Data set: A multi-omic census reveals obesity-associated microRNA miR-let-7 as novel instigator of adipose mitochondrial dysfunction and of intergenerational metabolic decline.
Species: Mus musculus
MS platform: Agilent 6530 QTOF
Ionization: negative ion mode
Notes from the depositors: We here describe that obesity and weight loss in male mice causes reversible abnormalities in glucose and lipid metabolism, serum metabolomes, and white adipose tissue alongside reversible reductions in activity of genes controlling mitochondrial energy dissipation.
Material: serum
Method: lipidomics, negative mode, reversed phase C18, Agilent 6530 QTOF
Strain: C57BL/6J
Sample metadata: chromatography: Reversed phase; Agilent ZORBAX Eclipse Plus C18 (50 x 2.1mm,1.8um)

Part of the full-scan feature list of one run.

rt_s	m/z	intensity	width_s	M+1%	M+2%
51	962.026	3.4e3	3	-	-
52	695.411	8.8e3	7	47	48
52	963.005	4.2e3	4	-	-
52	966.000	7.0e4	5	22	4
52	719.456	2.4e4	6	41	11
52	1062.018	2.0e4	6	27	8
52	981.623	1.8e4	5	-	-
52	1079.976	1.1e4	5	38	16
52	1040.037	7.3e3	6	26	-
52	978.978	6.0e3	5	-	-
52	1024.040	3.5e3	6	46	-
53	980.018	1.2e7	6	24	4
53	980.258	1.1e6	6	21	3
53	955.972	1.9e5	5	19	32
53	983.012	1.1e5	5	17	-
53	805.985	8.2e4	6	17	2
53	982.413	1.5e4	4	-	-
53	994.029	5.7e3	6	-	-
53	989.467	3.4e3	4	-	-
53	1033.988	2.8e5	7	22	4
53	1010.026	1.4e4	6	30	-
53	996.011	4.4e3	5	-	-
54	675.429	2.1e4	6	40	10
54	576.329	7.5e3	8	38	-
54	600.331	4.2e3	8	-	-
55	171.138	1.0e4	6	-	-
55	651.386	1.0e4	6	39	41
55	253.140	3.5e3	4	-	-
56	143.991	7.4e3	14	-	-
56	552.329	3.4e4	6	31	-
56	61.989	3.6e3	16	-	-
56	634.336	3.4e3	6	37	-
57	387.025	8.9e3	13	14	-
57	174.002	3.9e3	14	-	-
57	607.359	6.7e3	6	41	46
57	225.003	5.1e3	9	-	-
57	253.032	3.6e3	17	-	-
57	269.089	3.6e3	22	-	-
57	291.008	3.5e3	9	-	-
57	116.972	3.5e3	16	-	-
58	463.011	6.1e3	15	17	-
58	157.001	5.3e3	7	-	-
58	201.036	1.0e4	42	-	-
58	339.201	3.4e3	7	-	-
59	631.399	1.7e4	8	39	10
59	179.056	4.5e3	17	-	-
59	194.988	2.2e4	16	6	-
59	540.327	5.0e3	6	40	-
59	529.327	4.6e3	7	36	17
60	171.027	4.2e4	17	7	-
60	297.243	6.3e3	12	-	-
60	379.245	3.4e3	10	-	-
61	89.024	8.0e3	21	-	-
61	505.267	3.8e3	5	-	-
61	127.001	1.3e4	28	-	-
61	237.149	4.5e3	6	15	-
62	181.071	4.5e3	27	-	-
63	587.364	2.0e4	7	35	10
63	586.360	4.9e3	6	-	-
63	742.353	4.1e3	11	42	-
63	660.349	2.0e4	10	34	-
64	578.346	4.2e5	7	30	6
64	476.277	3.2e4	9	27	7
64	1097.677	1.1e4	6	62	25
64	558.286	4.1e3	8	-	-
64	505.258	3.3e3	4	-	-
64	582.286	5.4e3	8	32	-
64	504.308	5.4e3	10	-	-
64	736.336	5.1e3	10	-	-
64	1145.678	4.3e3	6	68	34
65	602.345	1.4e5	9	34	-
65	500.282	4.7e4	9	30	6
65	1121.677	7.7e3	7	62	24
65	606.283	5.5e3	7	-	-
65	446.203	4.8e3	31	-	-
65	343.228	3.5e3	5	32	-
65	626.345	6.1e4	9	38	-
65	524.278	4.7e4	8	29	7
65	684.349	6.9e3	10	38	19
65	543.335	3.2e4	6	32	8
65	542.336	8.5e3	6	-	-
65	279.158	3.8e3	6	-	-
65	708.350	3.5e3	10	-	-
66	197.154	8.7e3	6	18	-
66	628.356	6.5e3	22	-	-
66	269.213	4.1e3	9	-	-
66	250.144	3.8e3	5	-	-
67	445.199	2.0e4	37	-	-
67	293.177	8.4e3	27	22	-
68	1287.018	4.8e3	5	37	-
68	291.198	3.7e3	23	-	-
68	485.283	1.2e4	5	35	7
68	305.210	3.8e3	9	-	-
69	499.308	5.0e4	7	-	-
69	498.311	1.2e4	6	-	-
69	68.996	7.9e3	113	-	-
70	119.036	1.8e5	91	-	-
70	1073.677	4.6e3	9	62	-
71	223.170	2.1e4	6	17	-
71	530.304	5.2e3	9	-	-
71	305.171	6.2e3	11	-	-
71	1131.681	6.0e3	6	-	-
71	630.365	4.0e3	7	-	-
72	554.346	8.4e5	7	30	6
72	1049.678	4.0e4	5	55	21
72	480.309	1.2e4	7	29	6
72	712.341	1.1e4	8	37	11
72	1545.011	5.6e3	5	91	45
72	216.934	4.0e3	38	-	-
72	234.976	3.8e3	23	-	-
72	540.328	3.6e3	7	32	-
72	584.350	3.5e3	7	38	-
72	636.348	3.5e4	8	32	8
72	608.318	4.5e3	7	-	-
72	614.365	3.7e3	8	-	-
73	455.282	5.0e4	7	27	6
73	1132.684	3.6e3	6	-	-
73	218.932	3.4e3	50	-	-
73	502.293	3.3e3	8	29	-
73	454.285	1.4e4	7	-	-
73	1075.692	6.1e3	9	62	25
73	718.355	5.2e3	10	39	-
74	232.976	3.8e3	35	-	-
74	292.029	3.5e3	24	-	-
74	1594.016	3.4e3	5	48	24
75	452.277	5.4e4	6	25	-
75	604.360	2.3e4	12	36	-
75	235.169	4.3e3	6	21	-
76	586.340	4.4e3	7	-	-
76	668.341	4.0e3	6	42	-
76	534.281	7.3e3	6	29	-
77	411.256	3.0e4	6	23	-
78	410.259	6.6e3	6	-	-
78	513.321	3.7e3	11	-	-
79	542.314	4.9e3	6	-	-
79	624.315	3.9e3	6	39	-
80	199.170	2.0e4	5	15	-
80	299.258	6.2e3	9	-	-
80	1101.707	5.3e3	5	63	28
80	281.172	5.0e3	5	17	-
81	506.323	3.5e3	8	-	-
81	580.361	2.6e5	7	30	6
81	662.364	1.6e4	8	36	10
81	738.351	5.4e3	7	41	-
81	301.002	3.6e3	30	-	-
82	744.368	4.7e3	9	-	-
83	237.186	4.8e4	5	17	3
83	319.191	1.2e4	5	21	-
83	401.190	3.4e3	5	-	-
83	489.277	1.6e4	6	30	8
83	568.350	4.5e3	3	-	-
84	469.295	3.6e3	12	35	-
84	271.227	5.4e3	7	19	-
85	498.289	4.7e3	7	-	-
85	478.293	1.2e4	7	29	-
86	120.038	1.1e4	78	-	-
86	540.364	4.6e3	7	31	-
87	353.214	5.3e3	6	25	-
89	568.358	8.3e3	8	36	11
91	473.282	1.5e4	6	31	8
93	225.186	2.2e4	13	17	-
93	307.189	3.7e3	12	22	-
95	606.376	3.9e3	9	41	-
98	249.185	7.2e3	6	19	-
99	489.277	1.5e4	7	30	7
105	341.269	4.3e3	7	25	-
108	355.227	6.2e3	6	29	-
112	582.377	3.1e5	8	31	6
112	664.379	2.1e4	9	37	10
112	558.332	3.5e3	10	-	-
112	413.290	1.3e4	6	26	-
112	1105.741	7.8e3	6	63	23
112	740.366	6.3e3	9	44	-
112	746.383	6.1e3	9	38	14
112	508.340	4.5e3	8	37	-
114	585.378	3.7e3	9	-	-
114	181.071	3.3e3	11	-	-
115	251.201	6.2e3	7	-	-
119	562.313	3.5e3	7	-	-
119	480.308	2.2e4	7	31	7
123	608.392	7.1e3	9	35	12
124	499.171	4.3e3	59	-	-
125	248.961	5.6e3	109	-	-
127	227.202	1.1e5	7	16	2
128	309.204	1.9e4	7	17	-
128	391.207	6.3e3	7	-	-
138	277.217	6.7e4	8	19	-
138	359.219	9.1e3	9	28	-
142	301.217	6.8e3	8	-	-
143	596.392	4.1e3	9	-	-
146	499.223	1.0e4	7	-	-
146	389.193	5.3e3	7	-	-
146	581.228	4.2e3	8	33	-
147	253.218	6.6e5	7	17	-
147	335.220	9.6e4	7	21	4
147	529.423	8.0e3	5	40	13
147	548.310	6.5e3	8	40	-
147	493.210	4.9e3	8	33	-
147	338.199	4.3e3	8	32	-
147	417.223	2.8e4	7	25	7
